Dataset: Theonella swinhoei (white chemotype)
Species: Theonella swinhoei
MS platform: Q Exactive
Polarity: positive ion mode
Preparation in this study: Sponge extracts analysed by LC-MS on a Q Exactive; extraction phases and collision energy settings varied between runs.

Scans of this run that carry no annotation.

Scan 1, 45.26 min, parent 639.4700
- LOW ABUNDANCE, <10%: 463.2645 / 383.3295 / 339.2884 / 312.3250 / 301.1403 / 291.2159 / 255.2312 / 190.1153
- LESS ABUNDANT, 10-50%: 637.3917 / 622.4214 / 621.4177 / 564.3784 / 563.3765 / 561.3742 / 505.3351 / 447.2927 / 413.2657 / 389.2505 / 353.1260 / 341.2375 / 339.2203 / 331.2116 / 313.2028 / 311.2937 / 311.1902 / 309.2787 / 284.2659 / 282.2785 / 250.1781 / 233.1749 / 232.1624 / 227.2002
- ABUNDANT, >50%: 283.2625 / 231.1590 / 189.1121

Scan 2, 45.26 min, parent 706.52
- LOW ABUNDANCE, <10%: 695.4345 / 679.4605 / 637.3914 / 621.4189 / 579.3513 / 563.3754 / 521.3075 / 505.3355 / 463.2667 / 447.2941 / 413.2661 / 405.2252 / 394.3013 / 393.2964 / 389.2514 / 353.1264 / 338.3396 / 335.1169 / 316.3217 / 313.3288 / 312.3259 / 309.2785 / 307.2630 / 255.2320 / 233.1744 / 199.1692
- LESS ABUNDANT, 10-50%: 227.2004
- ABUNDANT, >50%: 283.2629

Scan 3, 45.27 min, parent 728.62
- LOW ABUNDANCE, <10%: 339.2859 / 283.2635 / 227.2002
- LESS ABUNDANT, 10-50%: 695.4309 / 680.4636 / 679.4610 / 637.3866 / 621.4185 / 563.3750 / 521.3064 / 505.3349 / 447.2910 / 415.2731 / 414.2683 / 389.2499 / 358.1948 / 353.1274 / 339.1794 / 338.3426 / 336.1862 / 335.1170 / 309.2774 / 307.2636 / 301.1397 / 299.2571 / 279.1584
- ABUNDANT, >50%: 413.2663 / 393.2969 / 233.1739

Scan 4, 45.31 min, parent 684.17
- LESS ABUNDANT, 10-50%: 680.4611 / 679.4591 / 622.4209 / 621.4195 / 563.3755 / 520.3002 / 505.3350 / 447.2925 / 414.2683 / 389.2512 / 359.0288 / 355.0703 / 353.1270 / 341.2375 / 335.1167 / 331.2116 / 313.2014 / 312.3263 / 311.2935 / 309.2774 / 301.1402 / 299.0609 / 285.0088 / 283.2615 / 259.2421 / 241.0017 / 233.1746 / 225.0428 / 222.9915 / 187.1119 / 173.1327 / 167.0340 / 157.1223
- ABUNDANT, >50%: 413.2655 / 175.1329 / 149.0233

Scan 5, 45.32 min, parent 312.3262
- LOW ABUNDANCE, <10%: 161.0960 / 158.1538 / 149.1322 / 139.1114 / 135.1165 / 135.0442 / 130.1225 / 125.0963 / 123.1170 / 121.1013 / 116.1071 / 116.0530 / 114.0914 / 111.1172 / 111.0805 / 109.1015 / 107.0861 / 102.0917 / 100.0762 / 97.1017 / 97.0651 / 95.0861 / 93.0703 / 91.0546 / 86.0605 / 85.1017 / 83.0861 / 81.0704 / 74.0608 / 71.0863 / 69.0706 / 67.0549 / 57.0707 / 55.0550
- LESS ABUNDANT, 10-50%: 88.0762
- ABUNDANT, >50%: 312.3255

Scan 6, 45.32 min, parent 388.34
- LOW ABUNDANCE, <10%: 357.0683 / 356.0701 / 353.1259 / 299.0610 / 287.0068 / 286.0097 / 177.1120 / 149.0232 / 130.0580 / 112.0477
- LESS ABUNDANT, 10-50%: 355.0695 / 285.0092 / 147.0650 / 133.0859
- ABUNDANT, >50%: 129.0547 / 111.0443

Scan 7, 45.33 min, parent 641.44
- LOW ABUNDANCE, <10%: 622.4172 / 621.4132 / 563.3772 / 561.3768 / 505.3364 / 447.2916 / 389.2485 / 341.2345 / 331.2140 / 313.2042 / 312.3259 / 311.2942 / 309.2773 / 291.2163 / 284.2658 / 255.2325 / 250.1775 / 233.1744 / 231.1585 / 211.0939 / 189.1127
- LESS ABUNDANT, 10-50%: 641.4381 / 301.1405 / 283.2623
- ABUNDANT, >50%: 413.2656 / 253.1407

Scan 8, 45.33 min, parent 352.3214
- LOW ABUNDANCE, <10%: 312.3255 / 293.1776 / 222.9909 / 217.0370 / 161.1324 / 141.1273 / 133.1013 / 131.0005 / 119.0857 / 97.0652 / 79.0548 / 59.0500 / 56.9656
- LESS ABUNDANT, 10-50%: 311.1888 / 241.0018 / 153.0210 / 149.1323 / 137.1326 / 135.1169 / 123.1170 / 121.1014 / 111.1173 / 107.0859 / 97.1016 / 93.0704 / 89.0603 / 85.1018 / 83.0861 / 69.0706 / 67.0550 / 55.0551
- ABUNDANT, >50%: 109.1016 / 95.0860 / 81.0705 / 71.0863 / 57.0707

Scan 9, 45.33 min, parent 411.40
- LOW ABUNDANCE, <10%: 409.1832 / 150.0266 / 149.1325
- LESS ABUNDANT, 10-50%: 189.0156 / 171.0053 / 149.0233
- ABUNDANT, >50%: 301.1405

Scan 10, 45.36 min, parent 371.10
- LOW ABUNDANCE, <10%: 357.0664 / 356.0702 / 343.0810 / 331.2157 / 313.3294 / 313.2060 / 303.0197 / 299.0610 / 269.9775 / 268.9774 / 268.2632 / 266.9975 / 130.0580 / 112.0478
- LESS ABUNDANT, 10-50%: 355.0697 / 312.3262 / 287.0067 / 286.0097 / 147.0650
- ABUNDANT, >50%: 285.0094 / 129.0547 / 111.0444

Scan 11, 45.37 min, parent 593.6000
- LOW ABUNDANCE, <10%: 591.3824 / 577.5284 / 563.3775 / 505.3358 / 447.2926 / 413.2665 / 356.0699 / 355.0696 / 353.1267 / 335.1162 / 315.1473 / 313.2035 / 310.3098 / 299.0615 / 286.0098 / 284.2946 / 282.2788 / 268.2633 / 265.2520 / 256.2632 / 247.2419 / 241.0015 / 239.0944 / 233.1745 / 227.2003 / 222.9911 / 188.0706
- LESS ABUNDANT, 10-50%: 313.3289 / 285.0093 / 175.1330
- ABUNDANT, >50%: 312.3257

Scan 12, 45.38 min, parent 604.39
- LOW ABUNDANCE, <10%: 483.1318 / 413.2654 / 353.1265 / 335.1161 / 241.1121 / 213.1459 / 175.1329
- LESS ABUNDANT, 10-50%: 240.1096 / 228.2036
- ABUNDANT, >50%: 239.1063 / 227.2003

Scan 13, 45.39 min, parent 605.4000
- LOW ABUNDANCE, <10%: 483.1334 / 447.2947 / 413.2654 / 354.1290 / 341.2360 / 339.2176 / 335.1163 / 241.1120 / 233.1746 / 229.2059 / 217.1041 / 213.1452 / 175.1328
- LESS ABUNDANT, 10-50%: 353.1263 / 240.1097 / 228.2038
- ABUNDANT, >50%: 239.1064 / 227.2003

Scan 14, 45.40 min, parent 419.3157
- LOW ABUNDANCE, <10%: 353.1268 / 241.0017 / 150.0267 / 121.0650 / 95.0861 / 89.0602 / 72.0896 / 69.0706 / 59.0499
- LESS ABUNDANT, 10-50%: 85.1018 / 57.0707
- ABUNDANT, >50%: 149.0233 / 71.0863

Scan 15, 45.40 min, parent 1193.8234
- LOW ABUNDANCE, <10%: 415.2726 / 302.1439 / 239.1069 / 171.0052 / 150.0268 / 113.0601 / 95.0861 / 89.0603
- LESS ABUNDANT, 10-50%: 414.2691 / 301.1407 / 189.0159 / 149.0233
- ABUNDANT, >50%: 413.2659

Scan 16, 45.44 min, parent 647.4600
- LOW ABUNDANCE, <10%: 621.4211 / 592.4026 / 591.3975 / 442.2950 / 413.2660 / 385.2301 / 348.1791 / 321.3151 / 303.3038 / 291.1142 / 278.2843 / 276.2687 / 264.2682 / 255.2321 / 233.1746 / 199.1694 / 189.1635
- LESS ABUNDANT, 10-50%: 441.2914 / 347.1767 / 338.3412 / 227.2003
- ABUNDANT, >50%: 647.4586 / 312.3257

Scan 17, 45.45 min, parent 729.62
- LOW ABUNDANCE, <10%: 621.4164 / 563.3766 / 505.3347 / 447.2923 / 389.2482 / 374.2233 / 342.2386 / 340.3548 / 338.3399 / 323.2263 / 313.2733 / 311.2929 / 307.2628 / 301.1390 / 291.2156
- LESS ABUNDANT, 10-50%: 727.3713 / 679.4575 / 637.3914 / 414.2672 / 394.3007 / 359.2485 / 357.2088 / 356.2123 / 353.1278 / 341.2673 / 341.2358 / 341.1978 / 338.1986 / 335.1157 / 312.3249 / 309.2786 / 279.1577 / 237.1146 / 233.1745
- ABUNDANT, >50%: 413.2656 / 393.2969

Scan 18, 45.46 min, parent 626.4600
- LOW ABUNDANCE, <10%: 621.4189 / 563.3768 / 505.3320 / 447.2924 / 413.2661 / 389.2482 / 359.2463 / 355.0697 / 353.1267 / 341.2363 / 319.1662 / 314.3320 / 313.2032 / 285.0099 / 283.2634 / 233.1737 / 175.1330 / 167.0342 / 157.1223 / 150.0271
- LESS ABUNDANT, 10-50%: 227.2001 / 149.0233
- ABUNDANT, >50%: 626.4678 / 313.3289 / 312.3257

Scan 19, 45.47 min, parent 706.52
- LOW ABUNDANCE, <10%: 695.4347 / 679.4590 / 637.3925 / 621.4190 / 579.3538 / 535.4718 / 505.3360 / 463.2661 / 414.2695 / 368.3892 / 359.2078 / 338.3409 / 318.2401 / 317.2072 / 314.2756 / 309.2781 / 307.2632 / 299.2574 / 292.3000 / 264.2682 / 255.2321 / 199.1692
- LESS ABUNDANT, 10-50%: 413.2660 / 394.3002 / 393.2972 / 353.1272 / 341.2364 / 335.1167 / 313.3285 / 313.2735 / 233.1745
- ABUNDANT, >50%: 312.3258 / 283.2628 / 227.2003

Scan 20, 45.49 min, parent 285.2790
- LOW ABUNDANCE, <10%: 163.1484 / 139.1118 / 129.0548 / 125.0961 / 107.0860 / 98.1048 / 96.0812 / 93.0704 / 88.0763 / 84.0895 / 83.0496 / 67.0551
- LESS ABUNDANT, 10-50%: 257.2479 / 157.0860 / 149.1325 / 135.1168 / 129.0911 / 121.1014 / 113.0600 / 111.1172 / 111.0806 / 111.0444 / 109.1015 / 103.0758 / 101.0601 / 97.1017 / 97.0654 / 95.0861 / 89.0603 / 85.1017 / 83.0861 / 81.0705 / 55.0551
- ABUNDANT, >50%: 71.0863 / 69.0706 / 57.0707

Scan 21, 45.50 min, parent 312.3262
- LOW ABUNDANCE, <10%: 172.1695 / 161.0960 / 158.1542 / 149.1320 / 144.1382 / 135.1172 / 135.0443 / 130.1230 / 125.0962 / 121.1015 / 116.1072 / 114.0915 / 111.1173 / 111.0807 / 109.1016 / 107.0858 / 102.0917 / 100.0762 / 97.1017 / 97.0650 / 95.0862 / 93.0703 / 91.0546 / 89.0795 / 86.0606 / 85.1018 / 83.0861 / 81.0706 / 74.0608 / 71.0863 / 69.0706 / 67.0550 / 57.0707 / 55.0551
- LESS ABUNDANT, 10-50%: 88.0763
- ABUNDANT, >50%: 312.3257

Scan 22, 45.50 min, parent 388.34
- LOW ABUNDANCE, <10%: 357.0672 / 356.0699 / 353.1271 / 342.2390 / 341.2359 / 299.0618 / 286.0099 / 241.0014 / 222.9913 / 177.1123 / 149.0232 / 133.0859 / 130.0580 / 112.0477
- LESS ABUNDANT, 10-50%: 355.0697 / 285.0093 / 147.0651
- ABUNDANT, >50%: 129.0547 / 111.0444

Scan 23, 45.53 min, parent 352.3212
- LOW ABUNDANCE, <10%: 312.3250 / 241.0009 / 153.1270 / 153.0210 / 147.1167 / 141.1273 / 137.1324 / 133.1011 / 131.0005 / 119.0856 / 105.0703 / 97.0653 / 96.0893 / 85.0654 / 79.0548
- LESS ABUNDANT, 10-50%: 311.1891 / 161.1324 / 149.1323 / 135.1169 / 123.1170 / 121.1014 / 111.1172 / 107.0858 / 97.1017 / 93.0705 / 89.0603 / 85.1017 / 83.0861 / 71.0863 / 69.0706 / 67.0550 / 57.0707 / 55.0551
- ABUNDANT, >50%: 109.1015 / 95.0860 / 81.0705

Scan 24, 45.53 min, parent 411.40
- LOW ABUNDANCE, <10%: 409.1803 / 341.2360 / 323.2243 / 150.0266
- LESS ABUNDANT, 10-50%: 189.0156 / 171.0050 / 149.0232
- ABUNDANT, >50%: 301.1404

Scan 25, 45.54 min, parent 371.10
- LOW ABUNDANCE, <10%: 357.0671 / 356.0702 / 343.0801 / 341.2364 / 312.3258 / 303.0197 / 299.0612 / 269.9778 / 268.9778 / 268.2631 / 266.9989 / 167.0558 / 130.0581 / 112.0477
- LESS ABUNDANT, 10-50%: 355.0695 / 287.0066 / 286.0095 / 147.0651
- ABUNDANT, >50%: 285.0093 / 129.0547 / 111.0444

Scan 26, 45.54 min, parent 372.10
- LOW ABUNDANCE, <10%: 358.1049 / 357.0670 / 356.0696 / 343.0812 / 312.3256 / 299.0612 / 288.0078 / 268.9770 / 268.2629 / 266.9986 / 130.0580 / 112.0478
- LESS ABUNDANT, 10-50%: 355.0695 / 287.0069 / 286.0097 / 147.0651
- ABUNDANT, >50%: 285.0093 / 129.0547 / 111.0444

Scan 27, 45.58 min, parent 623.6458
- LOW ABUNDANCE, <10%: 314.3322 / 228.2039 / 227.2004 / 117.0913 / 102.0918 / 88.0763 / 87.0446 / 83.0861 / 71.0862 / 57.0707 / 57.0343
- LESS ABUNDANT, 10-50%: 313.3289 / 59.0499
- ABUNDANT, >50%: 312.3257

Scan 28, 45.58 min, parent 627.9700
- LOW ABUNDANCE, <10%: 622.4243 / 621.4180 / 563.3771 / 505.3338 / 447.2937 / 413.2650 / 389.2498 / 361.2792 / 355.0697 / 353.1262 / 342.2398 / 341.2361 / 335.1171 / 323.2247 / 315.3350 / 309.2791 / 299.0612 / 285.0098 / 283.2621 / 241.0017 / 233.1745 / 228.2037
- LESS ABUNDANT, 10-50%: 314.3322 / 313.3290 / 312.3257 / 227.2003 / 175.1328
- ABUNDANT, >50%: 626.4680 / 625.4647

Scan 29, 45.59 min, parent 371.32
- LOW ABUNDANCE, <10%: 358.1016 / 357.0681 / 356.0692 / 343.0813 / 341.2358 / 312.3251 / 303.0195 / 300.0624 / 299.0614 / 269.9773 / 268.2635 / 266.9980 / 167.0553 / 130.0579 / 112.0478
- LESS ABUNDANT, 10-50%: 355.0694 / 287.0070 / 286.0096 / 268.9773 / 147.0651
- ABUNDANT, >50%: 285.0093 / 129.0547 / 111.0444

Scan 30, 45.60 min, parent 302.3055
- LOW ABUNDANCE, <10%: 258.2505 / 255.2313 / 240.2318 / 212.2372 / 149.1325 / 135.1167 / 133.0860 / 129.0910 / 129.0547 / 125.0962 / 121.1013 / 111.1171 / 109.1016 / 103.0758 / 101.0601 / 97.1017 / 96.0813 / 95.0860 / 91.0547 / 83.0861 / 81.0704 / 69.0342 / 67.0549 / 59.0499 / 58.0659 / 55.0550
- LESS ABUNDANT, 10-50%: 257.2472 / 157.0858 / 111.0444 / 89.0603 / 85.1018 / 74.0971 / 71.0863 / 69.0706 / 57.0707
- ABUNDANT, >50%: 113.0600

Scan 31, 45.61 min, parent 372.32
- LOW ABUNDANCE, <10%: 357.0669 / 356.0694 / 343.0801 / 313.3291 / 299.0613 / 288.0067 / 270.9753 / 269.9782 / 269.2656 / 268.9776 / 268.2633 / 266.9982 / 130.0580 / 112.0477
- LESS ABUNDANT, 10-50%: 355.0694 / 312.3256 / 287.0070 / 286.0096 / 147.0651
- ABUNDANT, >50%: 285.0093 / 129.0547 / 111.0444

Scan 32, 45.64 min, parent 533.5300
- LOW ABUNDANCE, <10%: 414.2692 / 353.1270 / 341.2361 / 335.1164 / 301.1410 / 253.1407 / 241.0017 / 237.2213 / 235.9771 / 222.9915 / 219.2107 / 175.1332 / 149.1326
- LESS ABUNDANT, 10-50%: 413.2661 / 228.2036
- ABUNDANT, >50%: 227.2006

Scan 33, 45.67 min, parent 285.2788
- LOW ABUNDANCE, <10%: 163.1484 / 153.1271 / 139.1118 / 125.0962 / 111.0808 / 107.0859 / 96.0812 / 93.0703 / 84.0893 / 83.0497 / 72.0896 / 67.0550 / 58.0741
- LESS ABUNDANT, 10-50%: 257.2477 / 157.0861 / 149.1323 / 135.1168 / 129.0910 / 121.1015 / 113.0600 / 111.1170 / 111.0444 / 109.1016 / 103.0758 / 101.0603 / 97.1016 / 97.0653 / 95.0861 / 89.0602 / 85.1018 / 83.0861 / 81.0705 / 69.0706 / 55.0551
- ABUNDANT, >50%: 71.0863 / 57.0707

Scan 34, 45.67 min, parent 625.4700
- LOW ABUNDANCE, <10%: 314.3318
- LESS ABUNDANT, 10-50%: 625.4642 / 313.3286
- ABUNDANT, >50%: 312.3254

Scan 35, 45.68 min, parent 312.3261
- LOW ABUNDANCE, <10%: 162.0990 / 161.0961 / 149.1322 / 144.1378 / 135.1170 / 135.0441 / 130.1227 / 125.0961 / 123.1169 / 121.1015 / 116.1073 / 116.0531 / 114.0914 / 111.1170 / 111.0810 / 109.1015 / 107.0857 / 102.0918 / 100.0760 / 97.1016 / 97.0653 / 95.0860 / 93.0705 / 91.0549 / 86.0604 / 85.1018 / 83.0861 / 81.0705 / 74.0607 / 71.0863 / 69.0706 / 67.0549 / 57.0707 / 55.0550
- LESS ABUNDANT, 10-50%: 88.0763
- ABUNDANT, >50%: 312.3256

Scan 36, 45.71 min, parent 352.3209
- LOW ABUNDANCE, <10%: 335.2944 / 163.1482 / 153.1274 / 153.0205 / 151.1479 / 147.1167 / 141.1270 / 119.0856 / 111.1171 / 111.0807 / 105.0703 / 97.0653 / 96.0893 / 79.0548
- LESS ABUNDANT, 10-50%: 311.1891 / 161.1323 / 149.1323 / 137.1325 / 135.1169 / 133.1012 / 123.1170 / 121.1013 / 107.0858 / 97.1017 / 93.0704 / 89.0602 / 85.1017 / 83.0861 / 71.0863 / 69.0706 / 67.0549 / 57.0707 / 55.0550
- ABUNDANT, >50%: 109.1015 / 95.0860 / 81.0705

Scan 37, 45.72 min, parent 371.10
- LOW ABUNDANCE, <10%: 356.0706 / 343.0809 / 341.2363 / 312.3253 / 299.0616 / 287.0069 / 268.9774 / 268.2631 / 130.0580 / 112.0477
- LESS ABUNDANT, 10-50%: 355.0695 / 286.0094 / 147.0651
- ABUNDANT, >50%: 285.0092 / 129.0547 / 111.0444

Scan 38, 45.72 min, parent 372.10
- LOW ABUNDANCE, <10%: 357.0678 / 356.0702 / 343.0795 / 312.3258 / 299.0609 / 269.9787 / 268.9775 / 266.9984 / 167.0555 / 130.0581 / 112.0478
- LESS ABUNDANT, 10-50%: 355.0697 / 287.0069 / 286.0095 / 268.2633 / 147.0651
- ABUNDANT, >50%: 285.0093 / 129.0547 / 111.0444

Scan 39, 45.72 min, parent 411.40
- LOW ABUNDANCE, <10%: 341.2355 / 150.0266
- LESS ABUNDANT, 10-50%: 189.0157 / 171.0050 / 149.0233
- ABUNDANT, >50%: 301.1404

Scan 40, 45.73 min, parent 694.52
- LOW ABUNDANCE, <10%: 679.4611 / 621.4186 / 595.2599 / 483.1300 / 415.2728 / 371.0080 / 354.1301 / 341.2363 / 339.2210 / 338.3410 / 336.1192 / 335.1160 / 321.3150 / 315.1476 / 309.2785 / 303.3039 / 302.1442 / 299.2573 / 282.2783 / 264.2689 / 233.1748 / 227.2002 / 222.9908
- LESS ABUNDANT, 10-50%: 524.4749 / 523.4717 / 414.2691 / 353.1265 / 312.3258 / 311.2942 / 301.1407
- ABUNDANT, >50%: 413.2657
